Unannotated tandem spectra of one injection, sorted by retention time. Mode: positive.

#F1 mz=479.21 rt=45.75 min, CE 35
ProductMz: 339.06,435.20,436.21,437.92,438.94,439.95,454.94,455.65,456.69,460.42,461.18
Int.: 1,12,2,100,8,2,4,8,1,2,5

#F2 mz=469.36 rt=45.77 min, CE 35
ProductMz: 235.28,297.13,336.19,365.41,372.13,373.18,380.22,381.04,382.11,422.28,424.08,425.17,426.53,427.60,428.85,429.51,432.91,450.19,451.10,452.26,453.33,460.01
Int.: 100,17,23,18,17,25,24,18,34,28,22,34,23,35,16,15,18,35,29,75,42,26

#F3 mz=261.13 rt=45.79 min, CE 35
ProductMz: 98.04,99.10,99.95,121.60,126.11,140.16,143.99,156.24,172.43,204.15,206.95,215.13,216.21,219.01,219.95,220.98,239.36,242.12,243.31,244.26,250.87,261.23
Int.: 73,7,4,5,3,7,5,12,4,5,5,14,7,26,4,10,4,36,12,12,4,100

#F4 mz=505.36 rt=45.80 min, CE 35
ProductMz: 271.28,328.28,329.29,374.50,418.19,418.93,438.06,440.32,444.86,459.10,460.42,461.21,463.05,463.90,466.24,469.36,470.28,475.09,485.73,487.03,488.47,489.49
Int.: 67,13,22,20,14,15,32,14,14,100,35,22,20,15,15,17,17,15,20,58,32,28

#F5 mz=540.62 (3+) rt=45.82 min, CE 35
ProductMz: 404.76,453.61,456.16,482.02,491.43,497.93,509.79,519.91,522.31,523.19,524.44,525.66,555.12,582.90,626.26,680.03,680.89,727.77,736.32,736.93,737.59,808.27
Int.: 3,2,2,2,19,7,15,2,2,6,2,10,2,4,3,5,3,2,100,64,19,2

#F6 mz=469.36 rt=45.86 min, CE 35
ProductMz: 235.29,297.13,337.84,357.03,365.95,372.58,381.21,382.02,421.89,422.99,424.07,425.15,427.10,432.35,445.53,448.93,450.03,451.11,452.25,453.32,458.98,460.35
Int.: 100,21,12,12,13,22,24,13,28,25,19,27,26,12,13,24,21,42,20,24,29,18

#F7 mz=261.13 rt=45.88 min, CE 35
ProductMz: 98.06,99.03,122.03,140.03,144.13,156.16,162.17,194.81,204.28,215.03,216.26,217.10,219.02,220.06,226.21,236.92,239.49,240.80,242.24,243.12,244.19,261.10
Int.: 83,5,3,7,5,8,4,3,13,4,4,4,11,15,4,6,5,8,25,14,18,100

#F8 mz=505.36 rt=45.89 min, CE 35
ProductMz: 271.22,374.34,384.72,402.43,438.01,439.30,456.31,458.38,459.16,460.20,461.09,463.09,463.80,468.98,482.05,482.75,485.31,486.14,487.13,488.34,489.40,495.27
Int.: 37,15,14,12,22,26,28,19,100,15,12,12,19,19,19,19,25,43,56,38,23,31

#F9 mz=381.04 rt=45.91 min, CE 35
ProductMz: 311.92,312.93,313.95
Int.: 100,14,9

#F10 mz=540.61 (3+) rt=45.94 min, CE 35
ProductMz: 482.30,483.91,491.42,492.43,498.01,509.49,510.10,523.07,524.52,525.72,529.01,555.39,582.69,583.37,626.25,679.76,680.53,736.57,737.48,808.57
Int.: 2,1,14,1,4,5,5,1,1,8,1,1,2,2,1,3,3,100,21,1

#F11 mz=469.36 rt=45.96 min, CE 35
ProductMz: 235.27,296.96,357.11,372.81,379.98,381.00,382.02,389.55,421.60,422.97,424.14,425.24,426.92,427.70,429.11,431.79,446.86,450.20,451.05,453.37,459.05,460.10
Int.: 100,9,26,20,17,33,26,11,12,13,20,23,14,13,16,17,16,21,34,17,17,15

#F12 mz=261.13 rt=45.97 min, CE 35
ProductMz: 98.02,99.11,121.98,126.31,140.02,144.10,144.95,162.19,185.92,202.04,204.17,215.18,215.91,218.98,220.03,220.89,225.17,232.02,242.05,243.11,244.20,261.09
Int.: 100,5,5,5,10,6,4,5,4,3,14,6,3,25,6,7,6,3,20,15,11,92

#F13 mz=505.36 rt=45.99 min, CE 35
ProductMz: 271.23,329.39,368.79,373.25,394.60,416.35,437.88,438.60,441.27,450.65,456.23,458.13,459.18,460.22,485.68,486.33,487.23,488.13,489.12,494.38,495.34,496.21
Int.: 30,12,12,14,13,17,11,16,12,13,11,22,100,36,13,14,26,24,14,21,12,12

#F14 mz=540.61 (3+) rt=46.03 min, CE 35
ProductMz: 456.21,482.08,491.41,497.86,509.75,525.28,526.15,582.91,626.28,680.04,728.06,736.60,737.51
Int.: 2,1,12,4,9,6,4,3,1,3,1,100,15

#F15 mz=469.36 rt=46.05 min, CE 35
ProductMz: 235.32,297.09,323.31,341.13,357.25,370.81,379.48,380.30,381.18,423.03,424.18,425.12,426.50,427.32,428.41,446.41,450.14,451.31,452.41,453.33,459.10,460.06
Int.: 100,16,15,37,15,15,16,21,45,21,15,43,21,20,24,28,41,38,26,22,41,31

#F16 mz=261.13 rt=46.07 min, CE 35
ProductMz: 98.06,98.94,126.03,140.04,144.10,186.12,202.23,203.19,205.54,214.13,216.03,218.22,219.03,219.99,220.93,232.01,235.20,239.08,242.17,243.18,244.29,261.13
Int.: 81,6,5,13,7,4,5,5,6,5,8,5,15,9,6,7,4,5,19,16,7,100

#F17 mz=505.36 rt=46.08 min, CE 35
ProductMz: 271.20,328.23,329.23,350.12,372.61,373.57,390.16,408.17,422.69,438.51,439.38,445.14,457.85,459.27,460.29,462.99,463.88,468.84,485.85,487.04,488.15,490.63
Int.: 24,9,32,14,11,13,15,21,10,100,27,10,13,50,25,10,12,20,13,18,21,17

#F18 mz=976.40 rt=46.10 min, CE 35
ProductMz: 419.19,420.24,435.25,437.19,551.14,552.21,567.21,568.41,569.25,570.19,580.34,712.31,713.31,746.44,844.32,845.34,846.35,861.32,862.27,878.38,932.33,958.30
Int.: 15,2,6,12,49,10,28,6,49,9,4,20,6,3,100,42,6,12,5,5,2,10

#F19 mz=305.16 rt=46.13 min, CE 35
ProductMz: 100.21,144.98,172.00,216.76,229.53,257.99,259.02,260.18,261.27,262.01,263.92,265.15,269.02,276.02,283.47,284.30,285.22,286.28,287.25,289.01,297.28,305.20
Int.: 4,12,4,12,3,7,12,11,9,4,5,6,4,4,4,5,5,5,17,100,4,10

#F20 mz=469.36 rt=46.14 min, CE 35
ProductMz: 235.29,297.05,323.20,324.12,341.12,406.56,408.60,410.77,423.05,424.07,425.16,426.19,426.83,428.95,432.58,443.78,445.30,450.03,451.00,451.77,459.17,459.95
Int.: 100,18,36,13,60,13,19,18,24,26,22,18,20,22,20,20,22,46,43,30,22,14

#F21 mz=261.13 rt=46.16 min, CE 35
ProductMz: 98.11,99.24,140.25,144.30,184.85,204.02,214.20,215.15,218.29,219.00,220.03,221.03,224.03,225.15,233.39,238.90,240.14,241.00,242.10,243.18,244.28,261.23
Int.: 87,7,7,6,3,14,8,7,5,14,7,8,4,4,4,5,4,4,16,9,12,100

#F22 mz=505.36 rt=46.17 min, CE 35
ProductMz: 271.25,328.07,329.32,358.92,384.78,390.33,408.18,438.46,441.21,455.68,457.66,458.54,459.17,460.32,462.72,465.08,469.32,474.75,486.13,487.14,488.10,495.09
Int.: 100,7,27,5,6,6,6,17,7,8,14,14,37,8,10,5,7,5,13,10,11,9

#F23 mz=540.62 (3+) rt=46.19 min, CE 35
ProductMz: 453.44,456.13,482.11,483.88,491.16,491.76,497.94,499.04,509.70,525.77,582.95,626.28,680.04,736.56,737.45
Int.: 1,2,2,1,7,8,5,1,12,9,2,2,5,100,21

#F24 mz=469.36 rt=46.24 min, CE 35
ProductMz: 235.26,260.93,296.90,381.09,382.04,421.84,423.06,424.14,425.01,426.09,427.03,428.22,429.07,444.06,447.35,449.62,450.54,451.40,452.28,453.44,459.26,460.73
Int.: 79,23,24,24,40,25,35,33,46,23,57,37,41,23,53,32,43,41,100,79,53,36

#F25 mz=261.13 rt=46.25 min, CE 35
ProductMz: 97.97,99.07,140.09,162.23,178.44,185.94,204.21,205.21,214.22,215.12,217.94,219.07,219.97,221.00,225.34,239.60,242.23,243.17,244.33,245.24,250.24,261.26
Int.: 76,4,4,4,4,7,12,8,5,10,7,12,9,7,7,6,17,15,10,7,4,100

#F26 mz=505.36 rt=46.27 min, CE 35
ProductMz: 271.22,311.19,329.18,340.25,374.02,381.50,413.61,431.21,437.99,441.02,444.78,446.16,458.17,459.07,460.22,462.99,469.04,486.05,487.10,488.47,490.37,496.28
Int.: 100,6,8,6,7,6,7,6,10,6,8,7,12,39,12,10,13,9,24,9,6,5

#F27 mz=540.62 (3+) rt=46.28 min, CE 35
ProductMz: 456.07,482.00,491.36,492.22,497.55,498.16,509.44,510.09,510.79,522.38,525.77,555.19,582.72,626.38,679.98,736.55,737.52,808.47
Int.: 1,2,14,1,2,3,5,5,1,1,7,2,2,2,3,100,16,1

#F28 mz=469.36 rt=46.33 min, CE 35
ProductMz: 235.20,297.25,307.26,322.16,349.08,380.23,381.25,412.92,415.59,421.96,423.58,425.14,426.37,427.13,427.97,429.11,449.05,450.15,451.16,452.29,452.97,459.01
Int.: 100,19,14,18,29,15,33,27,18,25,25,28,18,39,26,20,59,52,58,40,30,36

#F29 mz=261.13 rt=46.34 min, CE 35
ProductMz: 98.08,98.97,126.00,140.21,178.38,186.04,187.05,204.01,205.23,214.13,215.02,218.23,219.03,219.91,220.93,238.98,240.06,242.07,243.16,244.19,245.35,261.16
Int.: 78,4,4,10,4,7,4,14,5,4,4,5,18,4,16,9,15,28,15,4,4,100

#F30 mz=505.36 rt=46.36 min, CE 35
ProductMz: 227.03,271.18,279.06,311.20,329.16,340.11,407.83,418.13,422.97,438.10,442.35,446.55,457.10,459.20,460.21,462.99,463.81,469.30,485.97,487.15,488.15,489.87
Int.: 16,100,11,15,62,12,9,14,12,15,14,9,16,72,19,17,13,12,21,47,33,11

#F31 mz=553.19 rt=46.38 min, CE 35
ProductMz: 165.08,166.97,177.09,259.29,287.03,288.26,305.05,306.16,324.24,325.28,438.16,467.11,468.21,481.52,504.02,508.82,529.17,533.22,535.09,536.04,541.83,542.52
Int.: 12,27,9,7,51,6,100,11,12,6,8,28,4,5,5,6,15,5,11,10,9,6

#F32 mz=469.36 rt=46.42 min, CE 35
ProductMz: 235.14,297.08,349.12,373.20,380.57,381.76,416.39,424.21,425.17,426.19,427.04,429.07,433.12,437.30,447.72,448.95,449.84,450.98,452.06,452.95,453.64,459.18
Int.: 82,29,100,18,26,17,23,27,31,22,58,27,16,18,16,18,46,38,79,25,44,25

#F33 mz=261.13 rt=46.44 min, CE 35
ProductMz: 98.12,99.26,100.30,117.98,126.06,140.19,190.07,204.13,206.80,215.04,218.90,220.03,220.95,231.84,239.13,240.14,242.25,243.18,244.10,247.57,250.57,261.23
Int.: 54,4,4,3,7,7,3,14,4,7,21,12,9,4,3,4,22,9,6,5,6,100

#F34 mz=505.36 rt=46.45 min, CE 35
ProductMz: 271.28,329.20,330.26,345.19,374.31,403.13,408.00,418.90,437.95,440.61,445.02,446.45,459.26,460.21,460.88,472.96,477.24,485.17,486.02,487.19,488.43,496.36
Int.: 20,100,17,9,7,4,7,6,8,5,6,8,43,10,5,4,4,4,15,21,5,8

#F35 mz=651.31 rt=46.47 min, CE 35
ProductMz: 337.32,436.20,437.15,462.04,463.21,480.00,481.05,494.16,495.17,559.16,575.11,583.26,591.26,601.12,602.30,615.15,616.25,619.16,620.26,632.15,633.17,634.13
Int.: 4,12,4,9,3,10,2,59,14,3,2,3,5,8,3,8,3,100,33,3,6,2

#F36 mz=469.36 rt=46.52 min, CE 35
ProductMz: 235.20,329.22,345.06,345.91,349.08,390.74,412.76,422.28,423.33,425.18,426.56,429.09,439.44,445.10,449.07,450.19,451.17,452.08,453.40,454.46,459.15,460.08
Int.: 21,5,23,14,13,14,6,7,6,11,20,6,5,5,6,13,15,29,100,6,8,9

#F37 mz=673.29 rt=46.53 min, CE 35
ProductMz: 297.07,345.22,458.18,516.26,517.23,597.30,641.28,642.32
Int.: 2,2,2,3,1,2,100,34

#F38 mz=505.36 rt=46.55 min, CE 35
ProductMz: 329.16,330.33,342.27,371.42,377.12,409.36,438.22,439.37,448.29,459.25,460.19,462.40,463.50,469.14,476.51,482.21,486.01,487.11,488.33,489.18,494.72,496.46
Int.: 100,12,12,11,11,10,15,13,10,71,12,20,10,12,10,10,25,33,39,12,27,15

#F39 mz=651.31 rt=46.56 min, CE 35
ProductMz: 337.31,401.08,436.25,437.33,461.98,463.08,480.08,480.92,494.10,495.20,559.23,575.21,583.18,584.24,591.18,601.17,602.25,615.15,616.24,619.17,620.25,633.11
Int.: 4,2,12,4,10,3,10,2,60,15,2,2,2,2,6,7,3,7,2,100,32,5

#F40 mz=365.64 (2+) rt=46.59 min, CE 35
ProductMz: 345.18,353.76,365.35
Int.: 100,13,2

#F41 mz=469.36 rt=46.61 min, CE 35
ProductMz: 235.28,283.22,309.24,329.39,345.12,345.85,349.18,361.58,374.88,381.51,390.61,391.43,423.15,425.19,427.31,431.13,439.26,450.26,451.09,451.96,453.34,454.19
Int.: 45,7,7,16,35,18,7,13,6,9,11,7,11,8,11,8,6,9,16,12,100,12

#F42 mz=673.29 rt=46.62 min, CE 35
ProductMz: 345.19,458.28,516.33,517.24,597.38,641.25,642.27
Int.: 2,3,2,2,2,100,35

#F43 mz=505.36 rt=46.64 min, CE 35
ProductMz: 329.30,389.46,416.24,416.94,437.91,439.36,440.38,444.74,446.96,459.13,460.06,460.94,462.27,463.12,464.13,464.98,478.22,486.13,487.24,488.06,488.93,494.58
Int.: 24,12,13,21,21,15,19,20,19,100,38,17,24,20,13,13,16,45,72,28,27,17

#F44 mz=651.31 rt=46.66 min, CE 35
ProductMz: 337.19,401.31,436.17,437.25,462.05,463.08,479.92,481.07,494.13,495.21,559.22,575.21,583.22,591.27,601.22,602.29,615.09,616.19,619.20,620.21,633.09,634.33
Int.: 4,2,13,3,10,3,11,2,64,15,3,4,3,5,9,3,6,2,100,32,6,2

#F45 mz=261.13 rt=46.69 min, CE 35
ProductMz: 98.16,99.90,140.22,144.86,164.37,184.92,186.12,196.60,204.18,207.24,214.96,216.04,217.16,219.02,220.01,220.90,240.30,242.13,243.19,244.12,252.79,261.14
Int.: 74,4,7,6,6,8,4,4,18,4,6,4,5,20,21,13,14,28,14,9,5,100

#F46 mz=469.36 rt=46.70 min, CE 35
ProductMz: 235.30,297.24,309.24,329.16,337.60,345.39,361.87,390.59,421.29,424.20,425.11,426.92,429.19,433.28,439.66,450.47,451.38,452.39,453.49,454.61,458.87,459.59
Int.: 39,15,37,19,12,36,13,16,18,15,21,19,12,13,13,22,23,21,100,24,15,17

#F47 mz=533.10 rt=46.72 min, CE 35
ProductMz: 285.06,286.07,446.95,448.07,489.04,515.10
Int.: 100,15,14,3,1,1

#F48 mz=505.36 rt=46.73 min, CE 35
ProductMz: 271.24,287.14,343.26,408.27,416.34,438.21,439.21,441.18,442.78,455.97,459.28,460.19,461.30,462.40,463.45,468.07,469.30,474.62,485.57,486.34,488.02,495.30
Int.: 100,5,6,5,7,15,6,6,7,5,24,11,6,7,7,5,5,5,17,11,14,7

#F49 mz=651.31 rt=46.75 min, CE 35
ProductMz: 337.15,401.20,436.20,437.15,462.04,463.22,479.98,481.02,494.07,495.23,559.17,575.12,583.15,584.29,591.12,592.22,601.13,602.26,615.18,619.17,620.17,633.07
Int.: 3,1,13,4,9,2,12,2,54,15,3,3,3,2,4,2,9,2,6,100,31,5

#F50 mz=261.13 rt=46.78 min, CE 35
ProductMz: 97.99,98.90,124.09,140.14,145.40,161.70,185.96,204.34,215.20,216.14,218.96,219.95,220.98,225.30,226.29,239.40,240.22,241.58,242.35,243.27,244.23,261.12
Int.: 67,5,4,11,3,5,7,6,16,9,14,7,15,5,4,8,12,6,18,13,8,100

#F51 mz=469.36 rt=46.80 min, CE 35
ProductMz: 223.03,235.26,308.06,309.28,336.10,337.09,354.19,355.06,373.38,381.64,423.12,425.10,427.14,428.97,449.17,450.17,451.15,452.05,453.21,453.85,455.71,458.74
Int.: 28,99,34,32,63,34,100,57,33,34,49,47,61,46,28,59,56,47,86,29,26,82

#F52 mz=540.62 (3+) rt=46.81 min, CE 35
ProductMz: 405.01,453.65,456.21,474.78,482.14,483.60,484.30,491.38,497.69,498.32,509.74,525.37,526.08,555.29,582.80,626.26,679.77,680.51,736.26,736.96,738.06,808.41
Int.: 1,3,3,2,2,1,1,25,5,4,18,7,4,2,5,3,4,6,89,100,3,1

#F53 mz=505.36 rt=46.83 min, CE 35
ProductMz: 271.29,385.18,390.25,412.20,415.99,416.98,422.16,426.85,437.93,444.71,458.55,459.24,460.34,462.66,463.49,469.19,480.94,486.44,487.21,488.28,490.09,495.76
Int.: 100,4,4,5,7,11,4,6,11,9,5,36,6,7,7,11,7,8,17,12,6,8

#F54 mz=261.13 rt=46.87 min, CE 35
ProductMz: 98.05,99.19,140.02,159.10,171.32,204.18,206.32,214.15,214.94,216.09,218.98,220.19,221.13,225.15,226.25,239.73,240.52,242.14,243.18,244.21,249.41,261.21
Int.: 69,7,6,4,3,5,4,7,18,3,23,9,14,3,4,3,20,26,8,12,3,100

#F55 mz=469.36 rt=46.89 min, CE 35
ProductMz: 235.29,297.13,336.05,354.01,407.16,419.75,421.87,423.02,424.04,425.17,426.86,428.64,439.24,446.83,449.31,450.12,451.16,452.07,453.27,458.67,459.29,460.53
Int.: 100,21,46,47,19,22,29,80,32,27,26,19,20,21,31,35,32,38,17,26,22,21

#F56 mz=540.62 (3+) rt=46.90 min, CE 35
ProductMz: 474.96,482.06,491.41,497.99,509.70,525.57,526.29,555.26,582.67,583.31,626.38,679.87,680.57,736.60,737.44
Int.: 1,2,13,7,7,5,1,1,1,1,1,4,3,100,14

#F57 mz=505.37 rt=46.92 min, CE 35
ProductMz: 215.16,271.16,328.85,384.95,390.80,416.17,426.67,440.89,444.81,459.15,460.19,461.29,463.15,466.39,467.81,469.51,480.96,485.47,486.31,487.12,488.20,495.23
Int.: 4,100,5,4,4,12,4,4,5,21,8,4,6,4,6,4,4,4,10,10,8,4

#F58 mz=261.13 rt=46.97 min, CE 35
ProductMz: 97.25,98.03,99.23,118.05,126.05,127.09,140.09,142.05,144.09,179.21,204.22,215.03,218.94,220.14,220.91,227.15,239.53,241.56,242.30,243.22,248.84,261.23
Int.: 9,72,4,4,4,5,8,4,6,6,19,7,14,12,7,4,14,6,19,8,7,100

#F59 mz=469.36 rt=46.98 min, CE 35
ProductMz: 235.13,237.00,297.08,336.10,372.34,379.84,380.96,388.61,422.03,423.22,424.10,425.20,426.63,427.54,428.69,429.40,443.00,449.22,450.05,451.12,452.30,459.49
Int.: 71,24,31,38,39,24,37,26,65,100,49,85,44,43,32,39,23,31,87,83,67,33

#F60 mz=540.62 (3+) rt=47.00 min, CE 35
ProductMz: 404.88,453.96,456.15,482.09,491.42,497.88,509.77,524.87,525.77,555.23,582.99,626.21,679.97,680.92,736.57,737.43,808.41
Int.: 1,1,2,1,14,5,11,2,5,2,4,2,6,1,100,13,2

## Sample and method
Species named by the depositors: Lotus japonicus
MS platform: LTQ-FT (Thermo Fisher Scientific)
Sample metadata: tissue: leaf; organism: Lotus japonicus; ecotype: MG-20
Data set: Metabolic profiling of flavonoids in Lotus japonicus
